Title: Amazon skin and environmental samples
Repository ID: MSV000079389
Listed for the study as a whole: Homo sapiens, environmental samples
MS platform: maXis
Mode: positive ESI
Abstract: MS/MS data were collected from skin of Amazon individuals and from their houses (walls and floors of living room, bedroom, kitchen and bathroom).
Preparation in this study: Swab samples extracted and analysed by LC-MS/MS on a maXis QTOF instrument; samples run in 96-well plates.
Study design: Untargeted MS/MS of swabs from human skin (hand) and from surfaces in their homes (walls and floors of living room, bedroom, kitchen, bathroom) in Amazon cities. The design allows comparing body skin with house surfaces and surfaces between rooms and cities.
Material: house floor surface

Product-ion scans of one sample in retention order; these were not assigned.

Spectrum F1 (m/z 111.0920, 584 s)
mass = 111.0923, y = 1000
mass = 97.0111, y = 126

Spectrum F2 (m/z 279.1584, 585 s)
mass = 279.1566, y = 1000
mass = 149.0236, y = 791
mass = 263.2161, y = 410
mass = 221.1240, y = 297
mass = 195.0935, y = 253
mass = 150.0247, y = 240
mass = 233.1160, y = 236
mass = 243.1627, y = 227
mass = 137.0939, y = 218
mass = 233.1489, y = 218
mass = 131.0882, y = 214
mass = 207.1018, y = 201
mass = 237.1552, y = 192
mass = 107.0835, y = 188

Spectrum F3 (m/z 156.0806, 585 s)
mass = 156.0804, y = 1000
mass = 109.0406, y = 101

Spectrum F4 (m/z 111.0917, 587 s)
mass = 111.0922, y = 1000
mass = 82.9499, y = 99

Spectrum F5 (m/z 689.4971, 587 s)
mass = 689.4919, y = 1000
mass = 687.5089, y = 203
mass = 406.2212, y = 156
mass = 517.3852, y = 150
mass = 447.2814, y = 134
mass = 687.4725, y = 128
mass = 405.2197, y = 117
mass = 686.4865, y = 110
mass = 244.1620, y = 105
mass = 272.2005, y = 92
mass = 305.2230, y = 92
mass = 467.3120, y = 89
mass = 322.2839, y = 86
mass = 686.9617, y = 86

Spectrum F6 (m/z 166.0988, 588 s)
mass = 166.0991, y = 1000
mass = 124.0851, y = 199
mass = 99.0917, y = 105
mass = 124.1008, y = 101
mass = 148.0872, y = 90
mass = 138.0988, y = 89
mass = 149.0836, y = 86
mass = 83.0658, y = 76
mass = 150.0829, y = 76
mass = 125.0822, y = 73
mass = 107.0577, y = 63
mass = 126.8707, y = 51

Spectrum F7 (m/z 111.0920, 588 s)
mass = 111.0914, y = 1000
mass = 100.0121, y = 144

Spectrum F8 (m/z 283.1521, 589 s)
mass = 283.1545, y = 1000
mass = 265.1396, y = 430
mass = 101.0594, y = 246
mass = 186.1095, y = 243
mass = 281.1383, y = 231
mass = 90.9771, y = 178
mass = 266.1426, y = 175
mass = 165.0923, y = 172
mass = 99.0422, y = 170
mass = 254.1746, y = 170
mass = 237.1487, y = 167
mass = 279.8997, y = 167
mass = 255.1137, y = 152
mass = 215.0645, y = 149

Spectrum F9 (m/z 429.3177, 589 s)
mass = 429.3183, y = 1000
mass = 427.3325, y = 212
mass = 226.9538, y = 208
mass = 158.9586, y = 103
mass = 375.2496, y = 100
mass = 172.0924, y = 98
mass = 90.9759, y = 94
mass = 200.1262, y = 89
mass = 254.1049, y = 85
mass = 191.0712, y = 83
mass = 205.0752, y = 83
mass = 414.3755, y = 83
mass = 269.1653, y = 82
mass = 201.1512, y = 78

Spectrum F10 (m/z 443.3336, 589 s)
mass = 443.3335, y = 1000
mass = 441.3185, y = 104
mass = 441.3545, y = 64
mass = 219.1769, y = 63
mass = 441.2833, y = 54
mass = 109.1047, y = 49
mass = 202.1047, y = 46
mass = 299.1614, y = 46
mass = 400.2729, y = 44
mass = 174.9389, y = 42
mass = 307.1362, y = 42
mass = 378.2284, y = 42
mass = 424.3553, y = 38
mass = 271.0930, y = 38

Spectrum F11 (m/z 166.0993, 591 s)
mass = 166.0995, y = 1000
mass = 124.0888, y = 325
mass = 148.0915, y = 209
mass = 125.0795, y = 128
mass = 83.0622, y = 113
mass = 106.0408, y = 108
mass = 143.9534, y = 101
mass = 126.0747, y = 98
mass = 150.0975, y = 90
mass = 82.0254, y = 88
mass = 152.0915, y = 73

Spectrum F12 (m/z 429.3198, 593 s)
mass = 429.3176, y = 1000
mass = 226.9497, y = 247
mass = 158.9648, y = 188
mass = 427.2988, y = 126
mass = 123.1279, y = 85
mass = 97.1031, y = 82
mass = 385.2670, y = 77
mass = 427.3352, y = 73
mass = 226.0674, y = 71
mass = 363.1718, y = 69
mass = 299.1687, y = 68
mass = 130.0954, y = 63
mass = 301.1318, y = 61
mass = 111.0425, y = 60

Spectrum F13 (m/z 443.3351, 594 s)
mass = 443.3356, y = 1000
mass = 254.0983, y = 105
mass = 441.3311, y = 85
mass = 399.2516, y = 75
mass = 226.9483, y = 67
mass = 341.1191, y = 63
mass = 158.0802, y = 61
mass = 309.0557, y = 61
mass = 90.9759, y = 60
mass = 424.3252, y = 57
mass = 126.0972, y = 55
mass = 256.0800, y = 54
mass = 235.2393, y = 53
mass = 441.2840, y = 53

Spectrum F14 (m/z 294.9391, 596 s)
mass = 158.9644, y = 1000
mass = 90.9774, y = 785
mass = 226.9529, y = 772
mass = 293.1739, y = 440
mass = 197.1087, y = 265
mass = 227.9559, y = 252
mass = 235.1142, y = 235
mass = 209.1090, y = 225
mass = 173.1058, y = 211
mass = 277.1393, y = 211
mass = 169.1296, y = 205
mass = 216.1530, y = 201
mass = 254.1461, y = 181
mass = 150.0683, y = 178

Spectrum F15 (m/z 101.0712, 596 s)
mass = 101.0725, y = 1000
mass = 100.1214, y = 291
mass = 101.1084, y = 222
mass = 100.0558, y = 189

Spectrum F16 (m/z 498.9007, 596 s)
mass = 226.9533, y = 1000
mass = 267.1577, y = 835
mass = 362.9274, y = 758
mass = 90.9797, y = 442
mass = 495.5721, y = 393
mass = 254.0999, y = 368
mass = 268.1141, y = 347
mass = 176.9800, y = 337
mass = 268.1649, y = 316
mass = 158.9643, y = 284
mass = 294.9401, y = 239
mass = 97.1011, y = 221
mass = 265.1405, y = 218
mass = 283.1753, y = 214

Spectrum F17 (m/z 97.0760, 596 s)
mass = 97.0762, y = 1000
mass = 88.5455, y = 171

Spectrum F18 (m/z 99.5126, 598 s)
mass = 97.0098, y = 1000
mass = 88.0041, y = 406
mass = 98.0068, y = 357
mass = 78.9979, y = 199
mass = 87.0060, y = 141
mass = 89.0009, y = 123
mass = 91.0046, y = 99
mass = 92.0078, y = 87
mass = 76.9359, y = 85
mass = 96.0091, y = 85
mass = 82.9988, y = 72
mass = 79.9986, y = 66
mass = 77.9963, y = 56
mass = 74.9404, y = 55

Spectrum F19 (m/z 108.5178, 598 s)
mass = 98.0138, y = 1000
mass = 87.0034, y = 510
mass = 106.0122, y = 286
mass = 96.0149, y = 273
mass = 77.9963, y = 257
mass = 88.0039, y = 233
mass = 86.0076, y = 200
mass = 100.0101, y = 200
mass = 97.0286, y = 176
mass = 101.0106, y = 86
mass = 107.0176, y = 53

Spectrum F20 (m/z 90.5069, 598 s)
mass = 88.0048, y = 1000
mass = 88.0222, y = 593
mass = 79.0167, y = 339
mass = 89.0016, y = 252
mass = 78.9979, y = 189
mass = 87.0039, y = 182
mass = 78.0015, y = 141
mass = 79.9954, y = 137
mass = 83.9961, y = 135
mass = 86.0252, y = 124
mass = 78.9331, y = 89

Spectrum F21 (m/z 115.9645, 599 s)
mass = 115.9644, y = 1000
mass = 82.9445, y = 182
mass = 97.9670, y = 154
mass = 98.9657, y = 154
mass = 92.9464, y = 130
mass = 114.0881, y = 123
mass = 99.0799, y = 121
mass = 74.9361, y = 113

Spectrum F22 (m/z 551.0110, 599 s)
mass = 527.9890, y = 1000
mass = 528.9910, y = 652
mass = 115.9617, y = 484
mass = 526.9911, y = 418
mass = 528.4976, y = 356
mass = 536.9949, y = 356
mass = 117.9587, y = 348
mass = 95.0093, y = 335
mass = 537.9976, y = 254
mass = 529.9847, y = 252
mass = 519.0125, y = 241
mass = 539.4960, y = 198
mass = 543.9549, y = 186
mass = 518.5430, y = 177

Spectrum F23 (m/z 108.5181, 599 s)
mass = 98.0145, y = 1000
mass = 87.0026, y = 628
mass = 86.0063, y = 406
mass = 77.9989, y = 388
mass = 95.9390, y = 358
mass = 95.0144, y = 236
mass = 99.9485, y = 220
mass = 96.0093, y = 196
mass = 97.0286, y = 196
mass = 98.9403, y = 182
mass = 90.9449, y = 179
mass = 106.0143, y = 172
mass = 86.9181, y = 166
mass = 95.0861, y = 132

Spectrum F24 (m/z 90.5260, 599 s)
mass = 88.0230, y = 1000
mass = 79.0177, y = 367
mass = 87.0050, y = 323
mass = 80.0195, y = 91
mass = 79.9964, y = 85
mass = 75.0091, y = 79
mass = 89.0045, y = 76
mass = 78.9994, y = 75
mass = 77.9987, y = 65

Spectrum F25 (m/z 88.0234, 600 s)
mass = 78.0014, y = 1000
mass = 86.0062, y = 906
mass = 81.9373, y = 811
mass = 79.0179, y = 730

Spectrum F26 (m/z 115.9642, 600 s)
mass = 115.9636, y = 1000
mass = 104.0076, y = 500
mass = 98.0712, y = 463
mass = 108.9606, y = 441
mass = 99.0502, y = 434
mass = 92.0001, y = 427
mass = 82.9445, y = 397
mass = 113.9586, y = 397
mass = 109.9578, y = 368
mass = 97.9694, y = 346
mass = 92.9483, y = 316
mass = 82.9282, y = 221
